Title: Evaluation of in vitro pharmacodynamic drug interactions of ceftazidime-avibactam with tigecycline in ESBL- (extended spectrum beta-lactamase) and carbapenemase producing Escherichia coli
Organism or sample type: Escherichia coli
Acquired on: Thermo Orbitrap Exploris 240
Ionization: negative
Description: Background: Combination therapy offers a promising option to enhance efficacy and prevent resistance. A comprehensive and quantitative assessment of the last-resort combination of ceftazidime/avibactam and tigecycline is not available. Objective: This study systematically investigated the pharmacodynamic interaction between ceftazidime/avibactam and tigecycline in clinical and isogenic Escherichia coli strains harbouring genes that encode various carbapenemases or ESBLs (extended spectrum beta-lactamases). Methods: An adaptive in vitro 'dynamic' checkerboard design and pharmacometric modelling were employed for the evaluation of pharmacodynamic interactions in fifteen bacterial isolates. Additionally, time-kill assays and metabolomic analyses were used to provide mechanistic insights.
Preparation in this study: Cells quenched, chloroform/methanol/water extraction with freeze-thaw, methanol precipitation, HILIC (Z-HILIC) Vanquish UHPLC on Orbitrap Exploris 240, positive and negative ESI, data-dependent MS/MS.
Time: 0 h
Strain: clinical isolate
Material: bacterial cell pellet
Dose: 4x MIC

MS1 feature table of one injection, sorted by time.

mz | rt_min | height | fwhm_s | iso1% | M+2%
137.1047 | 3.96 | 4.2e5 | 13 | - | -
87.0088 | 3.99 | 1.1e6 | 3 | - | -
130.0875 | 4.01 | 2.1e5 | 4 | - | -
136.8634 | 4.01 | 1.3e5 | 17 | - | -
137.1047 | 4.03 | 5.3e5 | 4 | - | -
326.2089 | 4.04 | 1.4e5 | 17 | 17 | -
130.0875 | 4.06 | 2.6e5 | 3 | - | -
136.8634 | 4.07 | 1.2e5 | 3 | - | -
61.0182 | 4.08 | 2.1e6 | 3 | - | -
316.1881 | 4.08 | 2.2e5 | 16 | - | -
137.1047 | 4.09 | 6.2e5 | 4 | - | -
130.0875 | 4.10 | 2.9e5 | 4 | - | -
60.0181 | 4.10 | 9.2e4 | 4 | - | -
236.9530 | 4.10 | 8.0e4 | 38 | - | -
61.0182 | 4.11 | 2.2e6 | 3 | - | -
170.0920 | 4.11 | 2.1e6 | 10 | - | -
227.1040 | 4.11 | 1.9e5 | 37 | 12 | -
197.0070 | 4.12 | 8.3e4 | 13 | - | -
136.8634 | 4.13 | 1.4e5 | 4 | - | -
61.0182 | 4.14 | 2.1e6 | 4 | - | -
155.0020 | 4.14 | 4.4e5 | 3 | - | -
259.1301 | 4.14 | 2.4e5 | 14 | 13 | 6
65.0146 | 4.16 | 2.4e5 | 3 | - | -
194.9061 | 4.16 | 2.2e5 | 32 | - | -
283.0686 | 4.17 | 4.7e5 | 12 | - | -
87.0088 | 4.21 | 2.0e6 | 7 | - | -
130.0875 | 4.21 | 3.7e5 | 2 | - | -
137.1047 | 4.22 | 8.3e5 | 8 | - | -
155.0020 | 4.22 | 4.1e5 | 4 | - | -
304.9793 | 4.24 | 7.6e4 | 39 | 18 | -
65.0146 | 4.26 | 2.6e5 | 9 | - | -
177.0785 | 4.26 | 7.6e4 | 14 | - | -
61.0181 | 4.27 | 2.1e6 | 7 | - | -
164.0719 | 4.29 | 4.1e5 | 20 | - | -
155.0019 | 4.30 | 4.0e5 | 4 | - | -
61.0182 | 4.31 | 2.1e6 | 6 | - | -
61.0182 | 4.33 | 2.1e6 | 6 | - | -
136.8634 | 4.35 | 1.4e5 | 14 | - | -
164.0719 | 4.36 | 4.3e5 | 2 | - | -
303.0504 | 4.36 | 1.4e5 | 13 | - | -
106.0412 | 4.38 | 5.3e5 | 4 | 5 | -
330.0696 | 4.38 | 4.2e5 | 10 | 12 | -
155.0020 | 4.38 | 3.8e5 | 8 | - | -
535.1546 | 4.38 | 9.3e4 | 8 | - | -
349.0772 | 4.39 | 1.3e5 | 13 | 15 | -
217.0178 | 4.39 | 1.2e5 | 8 | - | -
365.0512 | 4.41 | 8.1e4 | 13 | 22 | -
65.0146 | 4.42 | 2.4e5 | 3 | - | -
136.8634 | 4.42 | 1.4e5 | 5 | - | -
61.0182 | 4.43 | 2.1e6 | 6 | - | -
61.0182 | 4.44 | 2.1e6 | 2 | - | -
106.0412 | 4.45 | 1.6e6 | 3 | - | -
65.0146 | 4.45 | 3.6e5 | 11 | 4 | -
109.0409 | 4.45 | 1.4e5 | 3 | - | -
145.0520 | 4.45 | 9.6e4 | 5 | - | -
107.0364 | 4.45 | 8.8e4 | 6 | - | -
124.0518 | 4.45 | 8.1e4 | 4 | - | -
155.0020 | 4.51 | 3.7e5 | 9 | - | -
136.8634 | 4.51 | 1.4e5 | 3 | - | -
179.0383 | 4.51 | 9.5e4 | 6 | - | -
137.1047 | 4.53 | 1.7e6 | 19 | - | -
261.1247 | 4.53 | 6.5e5 | 14 | 15 | -
241.1197 | 4.53 | 2.5e5 | 12 | 13 | -
171.0954 | 4.53 | 1.2e5 | 26 | - | -
136.8634 | 4.55 | 1.4e5 | 3 | - | -
60.0174 | 4.56 | 1.0e5 | 5 | - | -
106.0412 | 4.57 | 4.7e5 | 3 | 5 | -
73.0296 | 4.58 | 4.0e5 | 3 | - | -
259.0760 | 4.58 | 2.7e5 | 12 | 14 | 7
61.0182 | 4.59 | 2.1e6 | 7 | - | -
156.9911 | 4.61 | 3.7e5 | 102 | - | -
137.1047 | 4.62 | 1.8e6 | 5 | - | -
73.0296 | 4.62 | 5.0e5 | 3 | - | -
180.9238 | 4.62 | 1.5e5 | 51 | - | -
132.8680 | 4.63 | 6.8e5 | 14 | - | -
136.8634 | 4.63 | 1.6e5 | 4 | - | -
179.0383 | 4.63 | 1.0e5 | 4 | 9 | -
136.8634 | 4.66 | 1.6e5 | 6 | - | -
61.0182 | 4.68 | 2.0e6 | 4 | - | -
73.0296 | 4.68 | 6.6e5 | 3 | - | -
137.1047 | 4.71 | 2.0e6 | 6 | - | -
115.0402 | 4.71 | 2.0e5 | 9 | - | -
61.0182 | 4.72 | 2.2e6 | 5 | - | -
170.8335 | 4.74 | 4.4e5 | 18 | 6 | 41
168.8365 | 4.74 | 2.9e5 | 16 | - | -
174.8295 | 4.74 | 7.8e4 | 19 | - | -
197.8524 | 4.75 | 1.4e5 | 12 | 11 | 34
195.8554 | 4.75 | 1.2e5 | 11 | - | -
223.7986 | 4.76 | 1.0e5 | 29 | - | -
132.8680 | 4.77 | 7.3e5 | 3 | - | -
115.0402 | 4.77 | 2.4e5 | 9 | - | -
221.8007 | 4.77 | 9.2e4 | 25 | - | -
61.0182 | 4.78 | 2.1e6 | 2 | - | -
73.0296 | 4.78 | 8.9e5 | 18 | - | -
132.8680 | 4.79 | 7.1e5 | 3 | - | -
136.8634 | 4.80 | 2.1e5 | 5 | - | -
61.9891 | 4.80 | 1.0e5 | 4 | - | -
61.0183 | 4.84 | 2.1e6 | 3 | - | -
268.1781 | 4.86 | 1.3e5 | 10 | 10 | -
103.0402 | 4.86 | 7.8e4 | 22 | - | -
106.0412 | 4.87 | 4.4e5 | 3 | - | -
359.0978 | 4.87 | 1.5e5 | 7 | 16 | 10
235.0199 | 4.87 | 1.2e5 | 7 | - | -
255.2331 | 4.88 | 2.0e6 | 201 | - | -
65.0146 | 4.88 | 2.6e5 | 25 | - | -
241.1196 | 4.88 | 1.2e5 | 10 | - | -
343.1237 | 4.89 | 2.4e5 | 9 | 14 | -
133.0158 | 4.89 | 1.1e5 | 8 | - | -
222.0444 | 4.91 | 1.2e5 | 11 | - | -
321.1415 | 4.91 | 1.1e5 | 7 | - | -
346.0544 | 4.92 | 8.1e4 | 12 | - | -
271.0435 | 4.94 | 8.9e4 | 17 | - | -
268.0690 | 4.95 | 2.5e5 | 17 | - | -
357.1534 | 4.95 | 1.5e5 | 11 | - | -
228.0507 | 4.95 | 1.0e5 | 15 | - | -
281.2487 | 4.96 | 9.2e5 | 346 | 21 | -
132.8680 | 4.96 | 8.5e5 | 16 | - | -
134.8662 | 4.96 | 3.0e5 | 16 | - | -
136.8634 | 4.96 | 2.4e5 | 17 | - | -
181.0482 | 4.96 | 1.2e5 | 9 | - | -
423.1821 | 4.96 | 1.0e5 | 10 | 21 | -
169.0887 | 4.97 | 1.8e6 | 10 | - | -
252.0951 | 4.97 | 6.3e5 | 14 | 6 | -
363.1736 | 4.97 | 4.8e5 | 10 | 7 | -
255.0696 | 4.97 | 3.8e5 | 17 | - | -
379.1476 | 4.97 | 3.0e5 | 11 | 8 | 8
376.1536 | 4.97 | 2.2e5 | 11 | 25 | -
344.0576 | 4.97 | 1.5e5 | 11 | - | -
133.9919 | 4.97 | 9.7e4 | 17 | - | -
153.0655 | 4.98 | 1.5e6 | 11 | 3 | -
171.0891 | 4.98 | 2.1e5 | 11 | - | -
373.1274 | 4.98 | 1.1e5 | 9 | - | -
246.0750 | 4.98 | 9.9e4 | 14 | - | -
312.1038 | 4.99 | 1.4e5 | 15 | - | -
355.1881 | 4.99 | 1.1e5 | 37 | - | -
227.1039 | 5.00 | 8.9e5 | 9 | 12 | -
290.0996 | 5.00 | 2.9e5 | 8 | 16 | -
170.0879 | 5.00 | 2.9e5 | 14 | - | -
170.1213 | 5.00 | 1.5e5 | 3 | - | -
171.0953 | 5.01 | 1.2e6 | 6 | 2 | -
346.0273 | 5.01 | 8.3e4 | 14 | - | -
106.0412 | 5.03 | 1.4e5 | 4 | - | -
305.9559 | 5.04 | 1.8e5 | 12 | - | -
303.9589 | 5.04 | 1.7e5 | 12 | - | -
307.9536 | 5.04 | 1.0e5 | 9 | - | -
328.0815 | 5.04 | 1.0e5 | 14 | - | -
170.1238 | 5.04 | 8.9e4 | 5 | - | -
73.0296 | 5.06 | 8.1e5 | 9 | - | -
330.1859 | 5.09 | 1.1e5 | 15 | - | -
61.0181 | 5.11 | 2.2e6 | 7 | - | -
170.0882 | 5.11 | 7.7e4 | 5 | - | -
267.2331 | 5.12 | 2.1e5 | 342 | - | -
243.0624 | 5.14 | 4.3e5 | 9 | 11 | -
61.0182 | 5.15 | 2.1e6 | 3 | - | -
306.0581 | 5.16 | 8.0e4 | 10 | 14 | -
176.8263 | 5.17 | 7.7e4 | 10 | - | -
136.1013 | 5.18 | 7.8e5 | 3 | - | -
221.8007 | 5.18 | 1.6e5 | 23 | - | -
225.7961 | 5.18 | 9.8e4 | 21 | - | -
61.0181 | 5.19 | 2.1e6 | 4 | - | -
73.0296 | 5.19 | 7.3e5 | 7 | - | -
223.7986 | 5.19 | 1.8e5 | 23 | - | -
132.8680 | 5.21 | 6.0e5 | 9 | - | -
272.0992 | 5.21 | 1.1e5 | 13 | - | -
357.2074 | 5.21 | 9.6e4 | 11 | - | -
235.9538 | 5.21 | 8.5e4 | 13 | - | -
290.1813 | 5.22 | 2.4e5 | 10 | - | -
279.1163 | 5.22 | 2.0e5 | 16 | 15 | -
313.1724 | 5.22 | 1.6e5 | 10 | - | -
60.0185 | 5.22 | 1.1e5 | 6 | - | -
136.1013 | 5.23 | 9.2e5 | 6 | - | -
212.0906 | 5.23 | 3.0e5 | 15 | 10 | -
235.0817 | 5.23 | 2.7e5 | 14 | - | -
343.1661 | 5.23 | 2.0e5 | 11 | - | -
231.1352 | 5.23 | 1.5e5 | 25 | - | -
270.9716 | 5.23 | 8.6e4 | 9 | - | -
233.0926 | 5.23 | 7.6e4 | 10 | - | -
215.0652 | 5.24 | 8.6e4 | 13 | - | -
61.0183 | 5.25 | 2.1e6 | 3 | - | -
219.1078 | 5.25 | 6.9e5 | 14 | - | -
89.0245 | 5.25 | 2.7e5 | 59 | - | -
297.1984 | 5.25 | 2.6e5 | 9 | - | -
306.1552 | 5.25 | 1.4e5 | 10 | - | -
295.0938 | 5.25 | 1.3e5 | 16 | - | -
228.0646 | 5.25 | 1.2e5 | 14 | - | -
336.1489 | 5.25 | 1.0e5 | 9 | - | -
179.0384 | 5.25 | 1.0e5 | 45 | - | -
350.1902 | 5.26 | 8.1e4 | 11 | - | -
272.9686 | 5.26 | 8.1e4 | 14 | - | -
139.1089 | 5.26 | 7.8e4 | 12 | - | -
137.0834 | 5.27 | 7.7e4 | 12 | - | -
137.1084 | 5.29 | 1.3e5 | 5 | - | -
164.0580 | 5.30 | 1.7e5 | 11 | - | -
61.0182 | 5.31 | 2.2e6 | 6 | - | -
201.0257 | 5.31 | 1.3e6 | 37 | - | -
156.9911 | 5.37 | 4.4e5 | 36 | - | -
211.9468 | 5.37 | 7.6e4 | 34 | - | -
73.0296 | 5.39 | 6.6e5 | 7 | - | -
136.8634 | 5.39 | 1.5e5 | 10 | - | -
170.8334 | 5.40 | 1.4e6 | 20 | - | -
174.8292 | 5.42 | 2.7e5 | 22 | - | -
180.9237 | 5.42 | 1.1e5 | 18 | - | -
176.8263 | 5.42 | 9.6e4 | 9 | - | -
61.0182 | 5.43 | 2.1e6 | 4 | - | -
61.0183 | 5.45 | 2.0e6 | 2 | - | -
170.8334 | 5.46 | 1.6e6 | 5 | - | -
141.0171 | 5.48 | 1.7e6 | 95 | - | -
197.8524 | 5.48 | 1.1e6 | 15 | 7 | 26
209.9492 | 5.48 | 4.9e5 | 37 | - | -
176.8263 | 5.48 | 1.0e5 | 5 | - | -
201.0257 | 5.49 | 1.5e6 | 11 | - | -
195.8554 | 5.49 | 9.4e5 | 14 | - | -
242.0784 | 5.49 | 2.9e5 | 9 | 11 | -
61.0182 | 5.51 | 2.1e6 | 3 | - | -
274.0934 | 5.51 | 8.0e5 | 9 | 13 | 2
337.0893 | 5.51 | 6.1e5 | 9 | 12 | -
179.0383 | 5.51 | 8.1e4 | 9 | - | -
73.0296 | 5.52 | 6.1e5 | 11 | - | -
195.8554 | 5.53 | 9.4e5 | 15 | - | -
227.1403 | 5.54 | 7.6e5 | 19 | 12 | -
176.8263 | 5.57 | 1.1e5 | 5 | - | -
199.8513 | 5.58 | 1.8e5 | 28 | - | -
170.8334 | 5.59 | 1.8e6 | 6 | - | -
201.0257 | 5.59 | 1.6e6 | 6 | - | -
65.0146 | 5.59 | 2.7e5 | 74 | - | -
61.0182 | 5.61 | 2.1e6 | 6 | - | -
132.8680 | 5.61 | 5.6e5 | 14 | - | -
201.8484 | 5.62 | 1.9e5 | 27 | - | -
134.8663 | 5.64 | 1.8e5 | 33 | - | -
61.0181 | 5.65 | 2.2e6 | 10 | - | -
170.8334 | 5.65 | 1.7e6 | 5 | - | -
172.8304 | 5.65 | 8.3e5 | 39 | - | -
174.8273 | 5.65 | 1.5e5 | 18 | 20 | 80
101.0245 | 5.65 | 9.5e4 | 36 | - | -
136.1013 | 5.66 | 7.9e5 | 7 | - | -
155.0100 | 5.66 | 4.8e5 | 9 | 5 | -
219.1077 | 5.67 | 6.6e5 | 14 | 3 | -
111.0201 | 5.67 | 4.3e5 | 12 | 6 | -
235.0817 | 5.67 | 2.9e5 | 14 | - | -
297.1983 | 5.67 | 1.8e5 | 11 | - | -
295.0938 | 5.67 | 1.7e5 | 14 | - | -
239.9875 | 5.67 | 1.6e5 | 9 | 9 | -
272.0991 | 5.67 | 7.7e4 | 10 | - | -
61.0181 | 5.68 | 2.1e6 | 2 | - | -
279.1163 | 5.68 | 2.9e5 | 13 | 14 | 15
106.0411 | 5.68 | 1.3e5 | 2 | - | -
313.1724 | 5.68 | 1.1e5 | 10 | - | -
179.0383 | 5.68 | 1.1e5 | 14 | - | -
357.2074 | 5.68 | 1.0e5 | 10 | 14 | 14
290.1812 | 5.68 | 1.0e5 | 9 | - | -
270.9715 | 5.68 | 9.7e4 | 12 | - | -
174.8291 | 5.69 | 3.2e5 | 18 | - | -
343.1660 | 5.69 | 1.4e5 | 11 | - | -
61.0181 | 5.70 | 2.1e6 | 2 | - | -
136.1076 | 5.70 | 1.3e5 | 11 | - | -
272.9685 | 5.70 | 1.1e5 | 12 | - | -
222.0822 | 5.71 | 2.0e5 | 18 | - | -
173.8314 | 5.71 | 8.8e4 | 26 | - | -
170.8334 | 5.72 | 1.6e6 | 5 | 6 | 16
168.8364 | 5.72 | 1.1e6 | 37 | - | -
73.0295 | 5.72 | 5.5e5 | 4 | - | -
136.8634 | 5.72 | 1.7e5 | 12 | - | -
61.0181 | 5.76 | 2.1e6 | 4 | - | -
283.0784 | 5.76 | 1.2e5 | 9 | 16 | -
162.9401 | 5.76 | 9.4e4 | 23 | - | -
201.0256 | 5.77 | 1.8e6 | 11 | - | -
217.0032 | 5.77 | 1.1e6 | 47 | - | -
73.0296 | 5.78 | 5.6e5 | 9 | - | -
141.0170 | 5.79 | 1.8e6 | 20 | - | -
61.0182 | 5.80 | 2.0e6 | 6 | - | -
176.0930 | 5.80 | 4.9e5 | 3 | - | -
296.0737 | 5.82 | 7.2e5 | 6 | 8 | 2
136.8634 | 5.82 | 1.6e5 | 17 | - | -
179.0383 | 5.82 | 8.1e4 | 3 | - | -
269.0547 | 5.83 | 2.9e5 | 7 | - | -
225.0882 | 5.83 | 1.2e5 | 8 | 14 | -
61.9892 | 5.83 | 1.1e5 | 3 | - | -
132.8680 | 5.84 | 6.0e5 | 19 | - | -
180.9237 | 5.84 | 1.7e5 | 11 | - | -
271.0519 | 5.84 | 8.4e4 | 8 | - | -
249.0916 | 5.84 | 7.6e4 | 6 | 15 | -
182.9217 | 5.85 | 8.0e4 | 8 | - | -
89.0245 | 5.88 | 6.2e5 | 3 | - | -
275.1395 | 5.88 | 9.2e4 | 9 | - | -
217.0032 | 5.89 | 1.3e6 | 8 | - | -
233.0780 | 5.89 | 5.4e5 | 7 | 9 | -
343.1660 | 5.89 | 1.4e5 | 11 | 10 | -
179.0382 | 5.89 | 7.6e4 | 4 | - | -
143.0464 | 5.90 | 1.7e5 | 7 | - | -
61.0181 | 5.91 | 2.0e6 | 8 | - | -
73.0295 | 5.91 | 5.0e5 | 6 | - | -
148.0439 | 5.91 | 1.9e5 | 5 | - | -
170.0920 | 5.93 | 1.0e6 | 31 | - | -
217.0031 | 5.94 | 1.4e6 | 4 | 7 | -
320.0924 | 5.94 | 8.7e4 | 11 | - | -
98.0248 | 5.94 | 8.6e4 | 18 | - | -
61.9884 | 5.95 | 2.2e6 | 5 | - | -
61.0182 | 5.95 | 2.0e6 | 3 | - | -
227.1039 | 5.97 | 1.0e5 | 7 | 12 | -
148.0439 | 5.99 | 2.6e5 | 4 | 9 | -
236.9714 | 5.99 | 8.4e4 | 70 | - | -
162.0774 | 5.99 | 8.1e4 | 12 | - | -
102.0561 | 6.00 | 3.2e5 | 13 | - | -
213.1246 | 6.00 | 2.1e5 | 17 | 14 | -
61.0182 | 6.01 | 1.9e6 | 3 | - | -
89.0245 | 6.01 | 7.0e5 | 7 | - | -
179.0383 | 6.01 | 1.0e5 | 13 | - | -
147.0664 | 6.01 | 8.8e4 | 17 | - | -
148.0439 | 6.03 | 3.6e5 | 2 | - | -
202.0265 | 6.03 | 2.4e5 | 84 | - | -
292.0926 | 6.03 | 8.3e4 | 11 | - | -
73.0295 | 6.04 | 4.9e5 | 4 | - | -
133.0508 | 6.04 | 1.6e5 | 17 | - | -
360.1192 | 6.05 | 1.5e5 | 10 | - | -
187.1090 | 6.06 | 4.5e5 | 6 | 10 | -
217.1195 | 6.06 | 3.3e5 | 12 | 10 | -
240.9698 | 6.06 | 2.2e5 | 73 | - | -
234.9760 | 6.06 | 1.9e5 | 77 | - | -
136.8634 | 6.06 | 1.5e5 | 5 | - | -
217.0032 | 6.07 | 1.4e6 | 40 | - | -
235.9738 | 6.07 | 3.4e5 | 95 | 7 | -
203.0233 | 6.07 | 2.9e5 | 84 | 8 | -
202.0291 | 6.07 | 1.3e5 | 82 | - | -
73.0296 | 6.08 | 4.7e5 | 11 | - | -
156.9910 | 6.09 | 5.9e5 | 44 | - | -
283.0287 | 6.09 | 7.9e4 | 28 | - | -
80.9169 | 6.10 | 2.1e5 | 2 | - | -
78.9189 | 6.12 | 3.3e5 | 3 | - | -
242.9666 | 6.12 | 1.4e5 | 67 | - | -
180.8131 | 6.14 | 2.4e5 | 9 | - | -
61.0181 | 6.15 | 2.1e6 | 11 | - | -
80.9169 | 6.15 | 4.4e5 | 6 | - | -
222.7650 | 6.15 | 4.3e5 | 6 | - | -
78.9189 | 6.15 | 4.3e5 | 3 | - | -
241.8024 | 6.15 | 3.1e5 | 6 | - | -
220.7670 | 6.15 | 1.7e5 | 6 | - | -
169.8498 | 6.15 | 1.3e5 | 7 | - | -
165.8946 | 6.15 | 8.5e4 | 6 | - | -
182.8107 | 6.15 | 8.4e4 | 8 | - | -
226.7611 | 6.15 | 7.8e4 | 6 | - | -
258.7330 | 6.16 | 4.6e5 | 4 | - | -
224.7630 | 6.16 | 3.4e5 | 6 | - | -
239.8049 | 6.16 | 1.8e5 | 6 | - | -
256.7354 | 6.16 | 1.7e5 | 4 | - | -
264.7264 | 6.16 | 1.0e5 | 4 | - | -
167.8518 | 6.16 | 7.9e4 | 7 | - | -
214.7833 | 6.17 | 1.6e6 | 6 | 4 | 84
212.7859 | 6.17 | 8.4e5 | 6 | - | -
260.7305 | 6.17 | 4.9e5 | 4 | 8 | 58
218.7783 | 6.17 | 4.6e5 | 6 | 11 | 42
243.7998 | 6.17 | 2.2e5 | 6 | 11 | 44
163.8967 | 6.17 | 8.7e4 | 6 | - | -
137.1047 | 6.18 | 1.3e6 | 2 | - | -
176.8175 | 6.18 | 5.0e5 | 9 | - | -
333.8718 | 6.18 | 1.8e5 | 6 | - | -
335.8694 | 6.18 | 1.6e5 | 5 | 9 | 38
61.0182 | 6.19 | 2.1e6 | 5 | 3 | -
141.0172 | 6.19 | 1.7e6 | 4 | - | -
178.8155 | 6.19 | 7.6e5 | 9 | - | -
331.8743 | 6.19 | 1.2e5 | 6 | - | -
153.0544 | 6.20 | 3.5e5 | 4 | - | -
156.0535 | 6.20 | 3.4e5 | 4 | - | -
244.9654 | 6.20 | 9.6e4 | 58 | - | -
156.9910 | 6.21 | 5.4e5 | 11 | - | -
345.0805 | 6.21 | 2.6e5 | 7 | 13 | -
601.1529 | 6.21 | 7.8e4 | 4 | - | -
137.1046 | 6.22 | 1.2e6 | 9 | - | -
356.1721 | 6.23 | 1.9e5 | 16 | - | -
407.0914 | 6.23 | 9.9e4 | 9 | - | -
289.9215 | 6.24 | 7.8e5 | 10 | 7 | 46
162.9401 | 6.24 | 1.2e5 | 22 | - | -
179.0383 | 6.24 | 9.0e4 | 9 | - | -
287.9246 | 6.25 | 6.4e5 | 9 | - | -
239.0353 | 6.25 | 3.9e5 | 17 | - | -
331.1047 | 6.25 | 2.4e5 | 9 | - | -
312.0469 | 6.25 | 1.5e5 | 11 | - | -
212.0164 | 6.25 | 1.3e5 | 14 | - | -
325.0908 | 6.25 | 9.2e4 | 9 | - | -
155.0571 | 6.25 | 8.6e4 | 11 | - | -
148.0439 | 6.27 | 1.8e6 | 11 | 6 | 5
132.8680 | 6.27 | 7.0e5 | 9 | - | -
153.0544 | 6.27 | 4.7e5 | 8 | - | -
252.0348 | 6.27 | 2.1e5 | 14 | - | -
153.0607 | 6.27 | 2.0e5 | 10 | - | -
347.0787 | 6.27 | 1.6e5 | 8 | - | -
283.9077 | 6.27 | 1.4e5 | 10 | - | -
291.0988 | 6.27 | 1.2e5 | 6 | - | -
208.9348 | 6.27 | 1.1e5 | 7 | - | -
281.9108 | 6.27 | 1.1e5 | 10 | - | -
230.0469 | 6.27 | 1.0e5 | 12 | - | -
233.0215 | 6.27 | 7.8e4 | 16 | - | -
235.9537 | 6.27 | 7.7e4 | 14 | - | -
236.0608 | 6.28 | 4.9e5 | 14 | - | -
136.8634 | 6.28 | 1.8e5 | 8 | - | -
293.9173 | 6.28 | 1.4e5 | 10 | - | -
73.0295 | 6.29 | 4.6e5 | 4 | - | -
296.0693 | 6.29 | 2.2e5 | 12 | - | -
105.0510 | 6.29 | 1.1e5 | 10 | - | -
201.0257 | 6.30 | 1.9e6 | 14 | - | -
89.0245 | 6.30 | 9.7e5 | 6 | 4 | -
